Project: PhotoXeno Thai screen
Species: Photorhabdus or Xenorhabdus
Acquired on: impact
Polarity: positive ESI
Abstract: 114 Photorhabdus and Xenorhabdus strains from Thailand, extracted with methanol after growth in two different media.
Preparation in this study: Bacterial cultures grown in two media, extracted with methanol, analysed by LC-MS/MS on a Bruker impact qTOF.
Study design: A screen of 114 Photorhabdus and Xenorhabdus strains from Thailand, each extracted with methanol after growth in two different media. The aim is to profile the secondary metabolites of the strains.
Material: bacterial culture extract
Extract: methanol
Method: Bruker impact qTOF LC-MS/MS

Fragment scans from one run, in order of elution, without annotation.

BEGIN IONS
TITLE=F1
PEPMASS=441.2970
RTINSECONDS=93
441.297 43
327.037 8
326.172 11
315.156 4
305.056 7
287.043 11
279.134 4
251.139 20
250.064 11
249.061 71
245.112 4
244.130 49
231.116 8
230.114 100
227.102 21
226.951 11
213.124 11
213.086 10
211.144 5
197.127 18
188.071 7
183.149 17
169.134 27
158.964 13
147.076 19
133.059 8
130.048 7
116.070 19
END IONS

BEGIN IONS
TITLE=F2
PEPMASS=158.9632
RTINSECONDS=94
157.080 5
145.086 5
144.085 5
143.070 9
142.971 4
142.064 33
141.061 6
140.049 22
138.090 5
133.082 12
132.080 59
131.073 17
130.064 83
130.037 5
129.043 4
119.054 7
118.060 10
118.042 7
117.074 13
117.056 100
116.055 18
115.053 80
113.068 6
106.063 4
105.068 18
104.049 6
103.053 16
102.046 8
END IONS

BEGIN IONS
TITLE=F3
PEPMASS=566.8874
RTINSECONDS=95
565.250 4
521.138 4
453.199 4
408.172 4
387.127 4
366.143 4
366.125 4
365.145 10
324.151 6
305.107 4
304.102 5
303.099 24
298.117 10
287.046 5
284.103 8
283.106 45
276.165 4
273.085 4
265.136 4
264.130 6
250.115 4
250.063 14
249.061 100
227.079 11
226.952 27
187.108 4
175.035 4
158.964 19
END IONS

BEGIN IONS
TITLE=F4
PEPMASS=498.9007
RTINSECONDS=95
495.187 5
435.202 4
303.099 6
300.156 8
299.119 10
298.116 100
288.118 5
286.113 4
264.132 12
262.118 4
250.064 5
249.060 41
244.130 5
227.080 4
226.952 13
205.096 5
203.104 10
201.126 5
199.068 6
195.997 4
188.111 10
188.072 5
187.108 70
175.035 13
167.086 4
158.964 9
129.100 4
110.069 4
END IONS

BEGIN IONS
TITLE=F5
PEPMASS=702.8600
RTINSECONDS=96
701.347 2
701.299 3
701.244 2
701.203 7
700.324 2
570.302 4
569.300 6
543.122 2
499.150 5
488.215 3
475.165 3
475.133 7
467.156 3
443.318 2
442.302 7
441.295 19
385.037 3
264.133 4
250.113 2
250.065 10
249.061 100
244.131 4
227.078 13
226.952 10
188.071 2
175.037 5
136.046 2
129.102 3
END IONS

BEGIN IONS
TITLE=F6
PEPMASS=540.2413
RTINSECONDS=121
442.267 26
373.171 38
342.166 27
341.182 12
329.184 28
298.117 33
284.106 19
283.106 77
281.113 100
264.131 42
262.122 28
261.123 74
259.104 12
258.107 12
245.112 21
244.129 24
244.093 19
235.109 36
230.114 95
227.066 13
226.118 17
216.099 33
199.072 15
166.085 45
136.074 30
129.103 14
120.080 45
110.071 14
END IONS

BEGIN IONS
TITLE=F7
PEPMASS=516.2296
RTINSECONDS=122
514.270 5
304.139 4
303.137 13
302.135 99
286.105 7
276.132 5
261.123 100
260.123 18
259.110 15
256.116 5
244.132 10
225.123 6
215.140 5
205.083 5
201.123 4
197.128 6
187.107 10
185.091 6
155.081 39
148.058 5
136.075 13
130.048 4
129.100 6
127.086 10
120.079 8
110.070 4
107.048 9
102.054 9
END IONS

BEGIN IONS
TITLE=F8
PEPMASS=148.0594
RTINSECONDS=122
144.082 15
143.071 12
142.067 14
137.058 9
135.092 8
135.027 15
135.012 7
134.099 11
132.063 6
131.046 12
130.084 10
130.064 12
129.057 12
128.047 16
118.065 8
117.068 11
117.057 7
115.054 22
109.071 8
107.058 9
105.950 6
105.072 11
105.041 8
103.052 100
102.044 8
101.963 7
101.039 6
95.048 6
END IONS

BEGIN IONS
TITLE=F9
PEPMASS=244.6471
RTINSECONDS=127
197.129 6
173.039 8
160.075 5
158.987 8
157.044 8
154.074 10
147.112 18
141.102 10
141.065 5
131.091 6
130.084 15
129.101 20
129.064 7
127.084 4
121.082 12
120.080 100
116.071 5
114.997 9
113.963 5
113.056 5
111.038 7
110.070 28
106.070 5
105.069 37
103.054 32
102.054 4
98.058 5
96.081 4
END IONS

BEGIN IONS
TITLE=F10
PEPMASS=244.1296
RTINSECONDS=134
230.079 5
197.128 12
195.111 5
173.037 5
157.043 8
156.080 23
155.025 5
154.072 8
147.111 5
144.080 5
132.077 6
130.085 8
130.065 9
129.102 9
129.070 9
129.047 6
128.066 8
122.094 9
121.082 6
120.079 37
118.064 5
114.995 8
110.068 6
106.072 8
105.069 100
105.044 6
103.054 17
98.058 7
END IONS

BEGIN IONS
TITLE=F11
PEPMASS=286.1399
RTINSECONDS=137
270.051 8
269.060 9
221.093 12
220.082 8
204.085 6
194.098 10
193.097 11
183.058 17
174.056 7
149.060 6
146.058 7
144.120 9
144.044 9
143.117 46
136.075 5
130.064 9
130.049 8
129.101 10
126.050 10
121.082 6
120.079 28
117.073 7
116.070 100
114.996 5
113.034 10
110.070 34
105.069 8
98.060 6
END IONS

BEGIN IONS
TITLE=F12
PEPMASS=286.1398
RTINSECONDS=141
269.060 4
240.134 5
205.092 4
193.095 5
192.089 9
183.150 4
183.059 7
174.056 5
171.152 5
157.074 4
146.060 4
146.025 6
144.119 5
144.043 8
143.118 32
132.044 4
130.066 5
129.101 13
126.052 4
120.080 12
117.069 5
116.070 100
112.020 4
110.069 19
105.069 5
103.052 6
98.059 4
95.059 4
END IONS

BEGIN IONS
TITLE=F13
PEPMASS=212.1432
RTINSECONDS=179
199.119 3
194.116 3
183.149 5
176.117 12
169.107 5
169.077 4
154.097 3
154.074 8
144.112 5
144.080 44
143.072 5
138.127 5
129.101 9
127.106 2
127.086 4
126.101 21
124.086 4
123.055 8
121.040 3
120.057 3
114.091 4
112.075 3
111.073 8
110.070 100
103.053 4
98.059 5
96.082 4
95.059 6
END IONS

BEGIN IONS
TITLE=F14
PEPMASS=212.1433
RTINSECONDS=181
212.145 13
210.128 16
203.146 6
202.811 12
199.118 9
196.131 9
190.132 19
183.149 10
183.118 6
176.118 9
170.123 6
169.789 9
169.110 15
165.077 7
164.115 5
155.092 7
144.112 6
144.080 15
138.127 7
129.101 34
127.105 6
127.086 5
126.102 80
125.070 11
124.086 9
123.055 10
111.073 11
110.070 100
END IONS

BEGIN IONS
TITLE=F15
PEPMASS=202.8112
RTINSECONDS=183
190.075 25
189.071 26
163.117 24
155.082 24
155.060 38
152.080 28
146.060 86
145.064 48
144.082 25
141.053 25
134.064 26
132.043 25
130.086 23
130.065 68
129.070 24
128.951 38
128.060 72
127.051 24
124.965 29
120.077 24
118.063 100
117.935 24
117.055 63
115.053 55
111.091 24
107.060 23
105.069 22
100.038 33
END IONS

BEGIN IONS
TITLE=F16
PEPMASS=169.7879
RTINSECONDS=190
168.048 15
151.056 18
146.062 24
143.060 18
132.043 100
130.058 19
129.070 15
129.043 31
128.070 28
128.049 93
127.052 20
125.071 18
124.092 22
123.090 33
122.066 16
121.079 26
120.105 15
119.065 16
118.066 54
115.053 22
108.065 21
107.048 22
105.042 16
104.049 42
103.052 38
101.038 22
98.953 14
98.096 21
END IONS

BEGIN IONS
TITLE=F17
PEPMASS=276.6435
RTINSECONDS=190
235.114 5
227.114 6
220.088 49
219.081 6
206.152 8
205.101 8
204.094 6
203.086 12
202.079 13
192.093 49
191.085 31
190.079 5
185.093 4
183.148 7
169.133 6
167.081 5
156.076 4
155.059 4
147.090 4
139.086 4
129.101 5
128.069 5
120.079 16
111.073 6
110.070 100
105.069 7
103.053 5
95.059 4
END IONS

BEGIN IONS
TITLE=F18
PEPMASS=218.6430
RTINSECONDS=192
192.091 34
191.084 100
190.078 23
189.071 18
169.077 14
165.070 22
152.061 19
152.008 17
148.075 14
146.058 26
144.042 14
134.919 14
132.044 58
131.081 13
131.045 16
130.064 52
130.049 42
128.067 21
120.078 38
118.062 18
110.071 26
107.047 16
106.035 16
105.032 27
104.050 15
103.052 47
100.036 15
98.094 17
END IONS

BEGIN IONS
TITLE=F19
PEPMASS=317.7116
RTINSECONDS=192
317.711 100
309.200 8
308.706 5
304.215 11
303.713 29
300.171 8
295.201 6
291.157 19
286.167 12
268.178 12
254.179 18
244.165 11
231.123 6
204.130 6
199.117 6
190.132 8
169.108 7
155.093 4
148.060 11
147.112 5
142.085 12
130.063 4
130.049 7
129.101 39
126.102 11
120.080 5
110.070 35
102.054 8
END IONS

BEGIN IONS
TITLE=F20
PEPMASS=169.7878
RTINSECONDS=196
146.058 45
136.097 8
135.021 8
133.929 8
132.044 94
130.064 16
129.043 29
128.919 8
128.048 100
126.038 10
123.068 11
122.081 10
121.076 10
120.079 28
119.069 7
118.064 41
117.055 25
116.044 8
115.052 19
113.069 10
110.991 7
104.049 57
103.053 37
102.928 9
102.037 7
101.038 12
97.039 14
95.061 7
END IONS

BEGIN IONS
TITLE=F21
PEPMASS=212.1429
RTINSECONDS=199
212.144 9
210.129 13
202.812 8
199.119 8
196.132 7
190.132 12
189.135 3
183.119 5
176.118 10
170.123 4
169.789 10
169.109 14
166.061 6
164.114 3
155.093 5
144.113 4
140.081 3
139.086 4
129.101 28
127.104 4
126.102 66
125.070 6
124.086 5
123.055 7
122.070 4
111.073 13
110.070 100
95.059 4
END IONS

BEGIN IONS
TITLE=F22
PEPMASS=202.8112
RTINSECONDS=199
201.102 28
188.070 73
188.035 28
183.056 32
178.077 26
174.135 53
170.058 26
162.097 94
157.099 26
146.060 50
140.044 31
134.028 37
131.048 30
130.086 71
130.065 55
129.103 46
128.948 26
126.101 47
125.070 52
124.967 31
118.063 56
117.932 31
116.977 37
110.071 100
105.032 30
99.089 25
96.958 28
96.080 27
END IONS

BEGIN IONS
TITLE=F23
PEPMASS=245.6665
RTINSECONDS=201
244.143 3
243.135 3
228.102 3
227.136 2
226.132 18
225.123 19
217.132 2
212.142 5
199.126 2
198.132 13
197.128 100
190.132 2
169.132 5
157.078 2
154.074 2
141.065 4
130.065 5
130.049 8
129.101 6
129.065 39
122.097 3
120.080 14
113.070 4
110.071 9
105.069 12
102.054 4
98.096 4
98.058 4
END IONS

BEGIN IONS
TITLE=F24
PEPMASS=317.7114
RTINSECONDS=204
317.711 100
309.200 7
308.706 5
308.183 3
304.215 9
303.714 27
295.200 8
292.159 3
291.157 18
286.166 4
268.177 11
254.179 15
244.166 3
240.167 2
231.124 5
210.130 3
204.130 4
199.118 4
190.132 9
173.128 3
169.108 5
155.094 3
148.060 3
142.085 3
130.105 3
129.101 33
126.102 12
110.070 31
END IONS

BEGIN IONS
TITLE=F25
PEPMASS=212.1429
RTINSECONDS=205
212.143 8
210.129 14
202.811 6
199.119 8
196.132 7
190.132 13
183.119 6
179.121 3
176.118 9
169.789 10
169.109 15
166.061 5
164.114 3
155.093 5
144.112 4
131.089 3
129.101 30
127.105 4
127.086 3
126.102 73
125.070 6
124.086 5
123.054 6
122.070 4
111.072 13
110.070 100
109.074 3
95.059 4
END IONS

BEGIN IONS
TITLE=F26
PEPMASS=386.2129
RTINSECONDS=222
383.228 19
342.183 8
341.682 17
333.221 8
286.176 20
259.075 19
245.169 14
245.128 14
244.166 100
230.157 8
229.155 48
226.155 14
217.134 24
213.087 11
196.061 26
195.149 15
195.076 26
185.091 15
178.050 15
167.081 40
155.081 24
147.112 22
130.085 13
129.101 22
127.086 14
120.080 10
110.070 8
102.054 26
END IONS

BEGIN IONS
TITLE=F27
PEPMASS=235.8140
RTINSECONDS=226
235.814 5
230.139 28
225.171 4
224.133 6
222.148 5
221.813 25
220.807 6
212.147 13
210.135 9
203.123 5
197.121 8
196.114 4
190.132 6
187.784 6
185.103 6
183.124 13
179.124 16
155.092 7
146.100 5
139.074 4
138.065 5
126.102 62
115.086 6
112.086 14
111.074 7
110.070 100
105.069 4
95.059 4
END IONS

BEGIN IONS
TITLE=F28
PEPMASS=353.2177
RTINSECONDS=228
344.703 3
339.203 2
332.216 4
331.714 11
324.204 6
323.702 35
323.201 100
309.705 4
309.203 11
302.191 5
291.157 2
273.175 3
260.171 2
228.170 2
226.119 10
224.133 3
204.129 2
198.124 2
197.128 2
190.132 2
148.060 7
130.049 3
129.101 13
126.102 5
115.086 4
112.086 2
110.070 8
102.054 4
END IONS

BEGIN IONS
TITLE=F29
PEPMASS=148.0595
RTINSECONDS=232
146.058 13
145.044 10
144.069 14
143.072 10
142.050 6
132.032 5
131.049 18
128.060 22
125.109 14
121.008 12
118.065 10
117.056 33
116.048 43
115.052 16
112.025 16
105.067 8
104.052 7
103.863 10
103.090 5
103.052 100
102.054 8
101.036 8
97.927 10
95.059 9
END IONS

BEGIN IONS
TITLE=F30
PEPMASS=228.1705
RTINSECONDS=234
209.110 23
184.044 26
183.091 35
181.098 100
168.083 42
158.095 75
157.094 17
156.079 21
154.102 17
153.102 27
145.049 19
144.045 18
143.071 39
138.127 23
137.077 16
130.066 55
129.101 43
128.048 15
125.070 95
120.079 23
118.062 20
116.050 18
115.052 19
112.039 15
110.070 88
98.935 16
98.060 17
97.969 19
END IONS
